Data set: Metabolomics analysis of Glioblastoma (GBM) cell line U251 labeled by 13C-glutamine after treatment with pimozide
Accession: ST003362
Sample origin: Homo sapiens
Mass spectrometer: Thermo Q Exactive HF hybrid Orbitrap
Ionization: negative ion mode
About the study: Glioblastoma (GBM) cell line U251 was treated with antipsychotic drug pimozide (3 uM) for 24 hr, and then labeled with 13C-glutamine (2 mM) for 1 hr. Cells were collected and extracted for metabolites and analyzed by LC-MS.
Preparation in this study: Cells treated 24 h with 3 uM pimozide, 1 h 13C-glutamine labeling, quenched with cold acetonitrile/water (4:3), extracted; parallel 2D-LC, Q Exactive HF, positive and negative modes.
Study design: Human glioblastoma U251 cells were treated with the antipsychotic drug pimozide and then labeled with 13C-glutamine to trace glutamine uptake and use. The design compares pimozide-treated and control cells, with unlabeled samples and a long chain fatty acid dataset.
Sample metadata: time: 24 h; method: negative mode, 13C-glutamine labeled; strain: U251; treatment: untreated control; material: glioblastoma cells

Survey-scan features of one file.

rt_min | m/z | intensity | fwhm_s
4.20 | 297.152 | 1.9e5 | 3
4.21 | 162.999 | 2.4e5 | 2
4.21 | 270.025 | 1.7e5 | 2
4.22 | 115.040 | 1.9e5 | 6
4.23 | 241.010 | 3.5e5 | 7
4.24 | 244.137 | 4.7e5 | 6
4.24 | 172.007 | 1.8e5 | 2
4.25 | 226.978 | 1.1e6 | 1
4.25 | 128.018 | 5.8e5 | 2
4.25 | 248.960 | 4.7e5 | 1
4.25 | 357.055 | 3.0e5 | 2
4.25 | 296.981 | 3.6e5 | 2
4.25 | 190.994 | 2.8e5 | 2
4.26 | 115.004 | 1.0e6 | 2
4.26 | 170.987 | 8.6e5 | 2
4.26 | 254.989 | 3.9e5 | 2
4.26 | 228.994 | 8.4e5 | 3
4.27 | 342.044 | 1.1e6 | 14
4.27 | 127.001 | 6.9e5 | 12
4.27 | 176.998 | 5.8e5 | 2
4.27 | 247.001 | 1.8e5 | 7
4.27 | 92.996 | 9.4e5 | 2
4.27 | 240.051 | 3.2e5 | 12
4.27 | 133.008 | 2.3e5 | 2
4.28 | 201.113 | 3.6e5 | 4
4.28 | 174.023 | 6.5e5 | 3
4.28 | 222.983 | 4.4e5 | 2
4.28 | 158.082 | 3.9e5 | 2
4.28 | 322.067 | 3.6e5 | 14
4.28 | 158.987 | 2.9e5 | 3
4.28 | 145.051 | 2.8e5 | 2
4.28 | 165.019 | 2.8e5 | 11
4.28 | 240.993 | 2.5e5 | 2
4.28 | 264.991 | 2.3e5 | 3
4.29 | 129.019 | 1.1e6 | 3
4.29 | 103.040 | 3.5e5 | 18
4.32 | 126.905 | 2.1e5 | 7
4.34 | 231.931 | 6.3e5 | 10
4.34 | 290.928 | 1.7e5 | 11
4.34 | 137.024 | 5.4e5 | 5
